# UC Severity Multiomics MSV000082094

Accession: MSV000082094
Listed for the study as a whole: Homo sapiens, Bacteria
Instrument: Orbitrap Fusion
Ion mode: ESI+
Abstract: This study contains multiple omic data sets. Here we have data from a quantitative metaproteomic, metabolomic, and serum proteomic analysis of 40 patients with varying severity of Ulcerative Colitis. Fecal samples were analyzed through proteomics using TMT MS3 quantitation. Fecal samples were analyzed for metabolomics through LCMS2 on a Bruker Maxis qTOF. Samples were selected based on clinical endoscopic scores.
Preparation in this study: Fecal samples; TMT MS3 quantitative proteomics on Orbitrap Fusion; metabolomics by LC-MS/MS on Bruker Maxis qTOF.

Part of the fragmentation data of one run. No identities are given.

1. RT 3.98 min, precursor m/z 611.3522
133.0854	999
155.0689	145
177.1086	568
180.1003	374
195.1197	148
239.1465	142
243.1190	160
283.1756	274
287.1481	203
305.1845	247
306.1165	107
306.1819	105
308.0956	126
327.1987	120
331.1718	233
393.2068	146
437.2337	152
609.3082	111

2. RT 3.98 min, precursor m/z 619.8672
133.0852	999
134.0868	144
137.0581	175
155.0702	209
177.1092	470
178.1138	160
180.0999	280
195.1141	162
219.1191	172
221.1365	155
239.1480	556
243.1195	169
283.1742	309
287.1507	135
305.1844	897
306.1856	208
327.2005	218
415.2541	200

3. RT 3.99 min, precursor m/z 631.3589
89.0603	166
131.0693	110
133.0844	999
155.0694	237
177.1109	593
195.1183	140
199.0932	138
201.1079	106
221.1366	164
239.1463	157
283.1725	272
287.1444	187
305.1455	106
305.1828	142
306.1876	161
327.1967	218
331.1696	161
481.2582	102

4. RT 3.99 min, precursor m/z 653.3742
89.0622	243
133.0838	999
177.1109	877
178.1132	148
195.1214	219
239.1480	257
243.1210	237
261.1282	188
283.1693	292
287.1472	266
305.1556	288
327.1978	280
331.1712	240
349.1794	324
375.1987	250
393.2058	248
437.2373	190
481.2594	257

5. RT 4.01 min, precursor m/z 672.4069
89.0613	199
133.0849	999
175.0955	196
177.1107	788
195.1211	238
199.0946	194
221.1354	190
239.1474	197
243.1176	177
283.1732	298
287.1447	180
305.1548	178
327.2004	166
331.1686	229
371.2289	107
393.2048	148
419.2213	117
437.2328	138

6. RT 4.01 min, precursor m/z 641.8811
89.0615	290
133.0836	999
177.1111	860
178.1157	190
180.1004	387
195.1190	231
199.0960	155
239.1468	186
243.1173	178
283.1796	316
305.1856	980
306.1838	163
327.1937	193
371.2261	320
375.1990	148
391.1938	142
415.2512	175
503.3058	155

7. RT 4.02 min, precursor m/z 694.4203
89.0608	284
131.0682	198
133.0849	999
155.0699	166
177.1091	756
195.1207	147
199.0938	205
221.1342	281
239.1460	470
243.1192	213
283.1723	362
287.1490	177
305.1818	250
327.1978	378
331.1799	250
371.2227	183
415.2510	205
481.2562	140

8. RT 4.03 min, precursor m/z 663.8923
87.0453	201
89.0580	380
133.0851	942
177.1109	761
180.1037	358
195.1208	312
221.1355	222
239.1445	303
243.1225	273
283.1712	256
287.1468	293
305.1844	459
327.1970	515
331.1717	190
345.1755	999
371.2255	177
375.1985	241
459.2744	177

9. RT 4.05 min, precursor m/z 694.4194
89.0601	298
133.0850	999
177.1090	492
195.1213	96
199.0946	124
221.1355	162
239.1479	188
243.1203	133
283.1709	249
287.1456	162
305.1584	96
327.1969	198
331.1750	106
349.1790	111
371.2218	124
375.1936	182
393.2096	104
463.2542	99

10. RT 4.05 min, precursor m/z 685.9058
89.0588	89
133.0849	999
177.1091	396
195.1200	153
199.0926	108
221.1336	203
239.1478	248
265.1609	113
283.1809	108
287.1458	105
305.1815	113
327.1996	225
331.1707	196
361.1732	107
371.2202	132
375.1980	133
415.2480	90
437.2333	131

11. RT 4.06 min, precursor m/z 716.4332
89.0589	180
133.0851	999
177.1092	826
199.0968	127
221.1391	129
239.1479	178
261.1308	188
265.1620	170
283.1730	294
287.1446	199
305.1541	120
305.1825	225
309.1865	143
327.1993	224
331.1728	117
344.2234	117
419.2258	154
463.2514	133

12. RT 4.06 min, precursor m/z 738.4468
133.0853	999
175.0933	363
177.1098	655
180.0961	138
221.1366	590
239.1438	224
283.1715	509
300.2017	136
305.1535	339
309.1954	153
327.1941	362
331.1730	144
371.2243	310
375.2016	200
393.1984	174
432.2838	145
459.2742	174
732.4101	171

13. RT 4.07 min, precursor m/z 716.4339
89.0595	190
133.0844	999
155.0666	125
177.1096	542
195.1195	114
199.0941	118
221.1355	203
239.1443	192
243.1195	208
283.1719	275
287.1456	126
327.1989	187
331.1674	146
349.1814	126
371.2229	199
375.1966	153
393.2062	133
419.2218	114

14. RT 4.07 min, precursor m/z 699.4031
89.0589	244
133.0858	999
175.0944	100
177.1110	702
180.0984	89
195.1208	158
199.0973	82
219.1226	83
221.1358	114
239.1438	102
243.1178	132
265.1598	87
283.1769	132
287.1477	102
305.1546	171
305.1745	155
327.1976	156
481.2487	101

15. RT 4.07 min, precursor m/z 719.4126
89.0584	271
133.0846	999
177.1093	812
195.1182	185
199.0938	147
221.1366	204
239.1448	185
243.1222	157
261.1281	194
283.1726	198
305.1528	166
305.1826	141
327.1989	286
349.1788	213
371.2260	199
375.2020	159
419.2271	156
481.2590	153

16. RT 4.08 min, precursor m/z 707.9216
89.0592	330
133.0841	999
175.0917	207
177.1078	678
178.1128	147
195.1214	355
199.0975	270
219.1212	143
221.1341	247
239.1470	237
283.1702	190
287.1434	145
327.1955	379
331.1798	219
371.2157	214
376.1959	151
393.2062	150
415.2498	207

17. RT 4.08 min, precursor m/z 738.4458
89.0604	235
133.0844	999
134.0871	163
155.0711	140
177.1096	780
221.1339	213
239.1450	158
261.1282	129
283.1718	274
287.1408	137
327.1986	243
331.1682	189
371.2292	118
375.1889	176
393.2034	155
415.2524	137
419.2261	200
481.2596	150

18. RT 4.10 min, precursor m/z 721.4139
89.0589	387
111.0437	136
131.0711	117
133.0852	999
151.0959	127
175.0998	145
177.1099	611
221.1365	237
239.1482	137
243.1200	166
261.1288	171
283.1732	287
284.1727	119
287.1467	171
305.1854	142
309.1945	148
375.1888	135
437.2322	111

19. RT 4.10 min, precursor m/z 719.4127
133.0868	999
134.0907	124
155.0704	145
177.1120	579
195.1194	130
219.1208	161
221.1396	231
239.1479	280
243.1186	213
283.1814	128
305.1685	116
309.1934	101
327.1971	118
331.1705	134
349.1901	111
375.2049	124
419.2257	111
481.2691	117

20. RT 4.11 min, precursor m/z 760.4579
89.0597	204
95.0460	104
133.0862	999
134.0890	104
177.1121	599
195.1247	129
219.1276	120
221.1374	269
239.1443	156
243.1228	112
283.1736	286
305.1512	105
305.1761	164
327.2030	200
331.1720	99
349.1822	101
375.2038	163
459.2701	100

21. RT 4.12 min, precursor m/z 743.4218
133.0836	999
134.0875	248
155.0654	211
175.0926	258
177.1107	609
178.1128	227
180.0969	183
195.1193	185
199.0971	170
239.1489	286
243.1245	184
245.1294	167
327.1978	169
331.1781	202
415.2491	304
459.2864	176
481.2589	252
525.2847	273

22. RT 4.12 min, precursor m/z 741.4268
89.0577	147
133.0844	999
137.0591	155
177.1108	698
195.1211	121
199.0952	176
221.1399	293
243.1172	327
261.1271	176
265.1621	150
283.1703	359
305.1806	165
327.1970	179
331.1694	145
371.2196	185
415.2507	172
419.2247	119
481.2575	143

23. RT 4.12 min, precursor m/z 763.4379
89.0604	178
133.0848	999
177.1096	370
221.1350	218
239.1475	159
283.1737	140
287.1440	151
305.1525	132
305.1788	115
327.1977	172
331.1743	176
371.2205	198
375.1975	206
437.2416	116
459.2779	152
481.2608	159
503.2982	148
525.2856	141

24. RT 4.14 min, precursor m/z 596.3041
84.0828	212
114.0885	153
129.1008	245
136.0750	143
142.0880	205
146.0577	999
147.0574	98
155.0788	164
273.1176	107
274.1475	212
290.1456	203
310.1713	455
311.1719	198
336.1522	254
410.1981	150
455.2235	617
456.2245	178
596.2961	368

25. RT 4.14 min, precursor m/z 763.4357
133.0877	999
177.1125	614
178.1104	165
221.1359	270
239.1426	188
245.1409	136
265.1624	134
283.1676	308
287.1438	165
327.2014	273
331.1727	157
371.2179	141
375.2059	139
388.2503	140
393.2007	246
437.2289	164
463.2645	134
564.3681	155

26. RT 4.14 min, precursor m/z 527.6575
89.0584	295
117.0885	179
133.0645	110
133.0855	999
151.0927	128
177.1108	472
180.1009	572
181.0984	197
195.1217	150
221.1328	148
239.1543	106
305.1934	229
327.1942	201
393.2210	152
415.2525	162
437.2339	177
464.2187	130
525.2833	243

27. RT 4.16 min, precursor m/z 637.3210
343.1602	349
344.1678	999
345.1711	193
469.2515	188
470.2535	64
512.2323	134
513.2367	35
637.3176	309

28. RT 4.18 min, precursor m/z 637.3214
343.1617	336
344.1699	999
345.1737	218
469.2524	195
470.2556	60
512.2338	152
513.2367	32
637.3161	313

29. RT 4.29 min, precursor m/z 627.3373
126.0909	106
134.1025	81
168.0957	88
177.1107	79
180.0991	999
181.1029	274
182.1021	69
305.1797	71
323.1515	84
346.1467	98
359.1556	353
377.1650	411
378.1660	71
466.2229	114
468.2492	92
484.2302	188
502.2491	305
627.3416	153

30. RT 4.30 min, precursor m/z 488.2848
110.0714	61
128.0693	40
168.1015	57
178.0956	250
179.0974	34
180.0982	122
184.1069	68
194.0767	37
196.1065	999
197.1103	108
474.3571	54
488.2816	46

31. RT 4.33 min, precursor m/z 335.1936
94.0660	49
122.0939	146
128.1037	49
134.0941	65
136.0733	311
148.0709	84
150.0928	57
152.1048	90
182.1141	128
194.0744	81
194.1150	120
195.0889	74
210.1102	999
211.1132	156
236.0673	55
247.1872	70
256.0822	49
268.0852	73

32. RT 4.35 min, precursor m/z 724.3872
180.0996	200
229.1539	81
300.1680	52
307.1290	59
319.1509	54
345.1901	66
428.1877	59
429.0741	55
445.1981	84
448.1478	58
473.2427	52
474.2138	198
556.1503	72
599.3053	437
600.3149	263
601.3217	84
679.9373	68
724.3968	999

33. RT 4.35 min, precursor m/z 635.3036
126.0919	39
180.0993	56
210.1120	33
343.1251	302
344.1285	38
344.1651	58
345.1774	32
510.2185	999
511.2192	217
512.2205	72
635.3074	213

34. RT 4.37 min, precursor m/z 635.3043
133.0901	35
136.0470	38
137.0554	39
156.0816	56
180.1015	160
233.1232	35
313.0661	42
329.1140	58
343.1280	246
344.1302	67
344.1718	79
359.1250	44
492.2233	48
510.2195	999
511.2227	228
512.2346	90
605.2606	43
635.3003	379

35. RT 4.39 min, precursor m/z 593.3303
126.0878	57
166.0864	118
180.0983	223
273.1187	53
298.1664	73
343.1581	194
344.1623	119
345.1750	831
346.1784	155
347.1777	70
438.2365	75
466.2260	135
468.2442	999
469.2456	364
470.2574	581
471.2657	179
591.3013	100
593.3243	757

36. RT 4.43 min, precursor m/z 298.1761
124.0764	240
126.0900	628
134.0935	121
152.0695	183
160.0773	119
166.0849	979
167.0906	150
178.0861	380
180.1006	546
211.1196	181
212.1281	105
213.1353	220
225.1334	166
271.1426	195
272.1481	277
283.1392	128
285.1578	999
286.1639	196

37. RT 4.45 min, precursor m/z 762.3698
180.1000	296
245.1727	71
275.1701	190
293.1950	82
378.2715	79
392.1921	104
442.1998	77
444.2087	89
452.1761	100
454.1908	263
471.1894	72
484.2337	91
595.3545	74
742.3330	77
744.3571	525
745.3726	275
746.3713	69
762.3660	999

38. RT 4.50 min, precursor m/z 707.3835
116.0723	73
180.1021	218
353.1583	79
354.1689	74
385.1710	95
397.2093	81
410.1738	80
427.2040	79
430.3326	125
431.1780	999
431.3348	162
432.1835	363
433.1895	108
434.1826	87
464.1403	105
553.2955	137
625.3148	113
643.3125	73

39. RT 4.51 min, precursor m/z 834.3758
180.0994	999
181.1033	113
305.1831	185
306.1875	30
320.1336	33
430.3359	52
530.1978	111
531.1942	45

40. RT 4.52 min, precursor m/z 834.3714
180.0999	999
181.1029	110
305.1828	178
306.1831	34
530.1906	124
531.2028	35

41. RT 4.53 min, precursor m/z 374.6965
108.0825	47
120.0753	48
124.0721	55
126.0885	64
130.0868	55
180.1001	999
181.1037	67
192.1301	60
225.1208	56
236.1310	55
250.1177	49
252.1196	75
255.1078	66
273.1214	77
274.1343	57
301.1126	118
317.1111	199
319.1300	71

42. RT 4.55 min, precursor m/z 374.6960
126.0911	40
150.0934	52
180.1011	999
181.1068	121
209.1096	32
232.0978	31
241.1009	30
259.1055	35
273.1144	65
283.1490	34
299.1007	71
301.1125	82
317.1090	90
319.1222	124
366.1930	34
370.1720	48

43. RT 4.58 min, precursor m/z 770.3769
168.1028	96
180.0979	999
190.1239	62
257.1259	70
305.1823	99
306.1867	130
343.1059	63
347.1238	78
372.1341	69
413.2179	66
444.2100	100
466.1950	665
467.1957	203
483.1244	78
518.3076	63
579.3083	65
626.1615	64
751.2894	72

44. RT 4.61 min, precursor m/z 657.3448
84.0825	80
126.0901	96
168.0968	101
180.1013	999
181.0997	86
303.1685	356
323.1638	102
324.1172	86
344.1888	86
347.1628	172
377.1696	719
378.1670	79
411.1642	104
500.2328	122
502.2509	379
503.2570	102
532.2679	101
625.3151	85

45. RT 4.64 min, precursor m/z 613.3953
126.0931	30
164.1053	48
180.1018	136
182.1176	999
183.1221	84
247.1816	147
248.1808	32
289.1891	71
299.1786	37
303.1711	34
307.2013	520
308.2058	143
329.1803	31

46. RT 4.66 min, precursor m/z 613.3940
164.1071	48
180.1017	74
182.1166	999
183.1200	91
247.1799	232
289.1903	40
307.1997	596
308.2020	93

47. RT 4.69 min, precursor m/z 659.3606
126.0916	131
180.1000	311
182.1150	111
303.1740	216
305.1767	147
329.1490	151
329.1754	143
363.1542	168
364.1602	116
377.1684	850
378.1761	180
466.2306	463
484.2459	328
502.2570	999
503.2559	195
591.3259	171
609.3329	206
627.3416	124

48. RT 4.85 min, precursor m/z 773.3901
148.0704	75
180.0975	197
181.1023	66
202.0772	386
203.1423	69
293.1786	115
327.1618	558
328.1610	56
354.1858	54
375.1657	851
376.1692	229
377.1586	96
379.1854	63
421.2012	999
422.2037	380
423.2076	70
440.2078	55
633.3159	62

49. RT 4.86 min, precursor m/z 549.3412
299.1737	482
300.1806	999
301.1853	227
424.2584	115
425.2642	155
426.2704	73
549.3411	163

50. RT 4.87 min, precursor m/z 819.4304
123.0489	46
149.0603	39
168.0660	32
180.1004	47
181.1096	36
187.0829	45
193.0962	31
205.0838	32
211.0906	31
293.1808	100
303.1643	35
399.2309	44
421.2090	999
422.2130	251
423.2188	83
591.2338	33
595.3474	37
803.4634	55

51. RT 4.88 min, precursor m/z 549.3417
299.1735	457
300.1808	999
301.1845	194
424.2574	104
425.2643	159
426.2684	49
549.3411	171

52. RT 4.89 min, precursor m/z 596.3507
99.0444	106
104.0528	66
126.0917	211
152.0708	66
179.0938	76
180.1007	236
229.1291	63
261.0835	65
302.1279	69
344.1658	88
345.1826	413
346.1801	113
467.2409	159
468.2383	192
470.2610	999
471.2600	152
472.2650	100
596.3450	249

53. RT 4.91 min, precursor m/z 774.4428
110.0751	75
123.0372	86
179.1054	76
180.0982	300
211.0990	67
255.1249	76
344.1661	69
357.1794	337
379.1780	65
444.1208	70
453.2132	62
471.2512	90
482.2565	95
634.3369	66
649.3562	269
650.3536	192
763.8242	64
774.4407	999

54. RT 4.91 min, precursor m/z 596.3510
97.0731	83
109.0650	75
166.0859	86
168.0993	148
180.1014	315
181.0495	69
206.1079	75
213.1115	83
303.1699	92
304.1644	86
343.1564	144
345.1767	569
346.1892	70
360.0919	75
470.2675	999
471.2676	483
472.2455	75
596.3447	250

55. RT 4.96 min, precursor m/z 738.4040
180.1015	999
181.1049	170
209.1162	40
253.1318	40
257.1628	49
258.1799	59
263.0580	39
270.1852	40
293.2065	39
305.1902	63
308.2086	44
347.1494	36
385.1465	60
414.2131	38
434.2321	108
583.2745	37
591.3223	38
611.3442	39

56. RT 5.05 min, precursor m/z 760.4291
127.0930	39
180.1035	81
271.1174	42
291.1689	60
293.1919	46
303.1697	67
343.1626	999
344.1688	280
345.1487	44
456.2405	66
467.2416	64
468.2503	664
469.2532	229
470.2516	44
616.1996	41
635.3290	59
662.2175	39
760.4328	648

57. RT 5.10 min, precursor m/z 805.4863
148.1098	179
180.1007	857
181.1028	113
209.1259	485
210.1299	72
293.1885	70
303.1629	67
305.1851	903
306.1823	56
307.1819	58
388.2215	107
389.2213	57
501.3030	320
502.3054	142
513.3039	999
514.3057	343
515.3127	80
595.3375	45

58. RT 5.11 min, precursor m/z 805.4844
148.1102	223
165.1366	45
180.0999	940
181.1054	131
209.1271	397
210.1358	46
293.1810	45
303.1680	178
305.1826	857
306.1871	184
388.2187	70
501.3077	338
502.3019	132
513.3036	999
514.3055	344
515.3114	53
597.3562	53
617.3212	44

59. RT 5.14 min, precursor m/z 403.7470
133.0660	105
136.1074	64
148.1094	185
150.0865	62
165.1396	69
168.0995	476
170.0958	63
180.0998	999
181.1004	73
183.1026	67
192.1094	81
293.1800	104
343.2016	136
363.1787	81
367.2160	70
388.2214	290
389.2240	115
401.2761	67

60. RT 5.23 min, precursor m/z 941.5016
180.1012	686
257.1604	76
265.1808	75
305.1834	229
306.1889	116
368.1849	168
469.2862	98
482.2620	128
484.2778	159
496.2765	436
497.2787	224
498.2822	114
538.3773	66
541.3139	64
788.4492	999
789.4647	307
790.4531	154
927.9665	79

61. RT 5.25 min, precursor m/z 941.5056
79.0517	71
180.1024	415
193.0656	73
210.1180	73
305.1834	245
306.1901	179
482.2672	168
483.2579	91
484.2741	127
485.2867	151
496.2756	746
497.2727	180
497.3230	88
498.2899	168
788.4576	999
789.4634	505
790.4999	110
865.4045	74

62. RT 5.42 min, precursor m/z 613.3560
126.0964	62
152.0683	33
153.0523	40
168.0981	34
180.1012	999
181.1015	130
226.1474	34
236.0939	34
259.1426	56
291.1733	31
303.1654	135
304.1690	35
305.1880	32
325.1442	42
343.1672	36
492.1248	53

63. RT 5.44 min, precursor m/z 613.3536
126.0926	102
139.0385	85
147.0984	60
148.0760	57
168.1046	109
169.1286	58
180.1013	999
181.1064	303
240.0789	73
293.1719	60
303.1685	306
338.1287	57
343.1680	59
357.0798	65
410.2054	72
470.2489	80
475.2172	59
595.2975	69

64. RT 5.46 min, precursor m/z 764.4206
97.0673	44
144.0818	42
180.0639	311
180.0989	999
181.1028	122
187.1036	46
196.0908	40
233.1621	42
253.1447	51
293.1851	65
305.1808	273
306.1888	45
313.1498	43
331.1498	47
353.1582	42
419.1467	40
444.2220	94
472.2375	57

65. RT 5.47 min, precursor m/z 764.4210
126.0940	38
150.0624	34
180.0637	311
180.0995	999
236.9888	40
283.1840	32
292.1688	38
293.1905	36
303.1681	38
305.1779	294
341.1607	73
381.1399	35
403.7096	33
435.1650	36
444.2135	33
467.2185	35
472.2395	47
561.3134	36

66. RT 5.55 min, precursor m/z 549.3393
99.0737	70
134.0952	153
135.0331	88
156.1115	63
180.0998	999
181.1008	177
185.1625	76
198.1338	67
223.1167	60
245.1554	107
255.1422	71
257.1603	328
258.1690	79
290.0906	61
300.1799	112
301.1834	60
329.1176	81
345.1831	94

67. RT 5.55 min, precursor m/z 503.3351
130.0889	92
168.0975	91
180.0966	66
218.1226	71
220.1069	72
235.1324	72
241.1248	66
243.1858	69
254.0531	70
255.1819	999
256.1819	111
275.1159	120
291.1245	71
303.1634	81
314.2007	82
357.2277	77
374.2340	90
503.3420	84

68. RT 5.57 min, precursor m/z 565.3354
138.0935	61
150.0891	73
169.1062	51
180.1001	999
181.1030	48
216.1377	45
261.1563	140
263.1637	51
271.1400	64
273.1542	53
280.1296	56
291.1666	243
309.1684	46
316.9298	45
319.1870	48
417.3480	45
499.3042	45
527.4115	45

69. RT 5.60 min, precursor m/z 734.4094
126.0971	47
151.0536	53
180.1008	999
181.1033	178
197.1293	75
210.0833	64
287.1512	61
293.1845	92
305.1857	133
317.1455	218
331.1894	54
334.2136	60
372.1452	54
379.2836	55
396.2961	53
434.1918	50
442.2325	349
443.2361	200

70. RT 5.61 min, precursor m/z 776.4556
109.0613	32
180.0988	999
181.1028	216
244.1211	36
259.1276	40
267.1198	43
305.1797	164
306.1922	35
359.1949	60
480.1801	31
484.2774	654
485.2747	216

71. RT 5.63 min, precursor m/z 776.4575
180.1001	999
181.1041	118
305.1814	113
359.1925	117
484.2783	657
485.2791	237
486.2874	45

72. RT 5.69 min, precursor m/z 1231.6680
180.1012	42
305.1748	34
534.2681	39
597.3771	71
598.3765	42
619.3333	85
633.2954	33
635.3121	416
636.3215	183
637.3101	47
641.3224	56
1229.6495	123
1231.6748	999

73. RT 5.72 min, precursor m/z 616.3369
180.0998	307
181.1047	57
202.0810	216
305.1858	82
315.1647	999
316.1724	66
327.1646	422
328.1671	51
510.2232	30

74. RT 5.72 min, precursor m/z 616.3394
180.1005	339
181.1074	41
202.0832	199
305.1834	55
313.1476	53
315.1660	999
316.1645	45
325.1486	31
327.1669	463
328.1702	44
510.2287	49
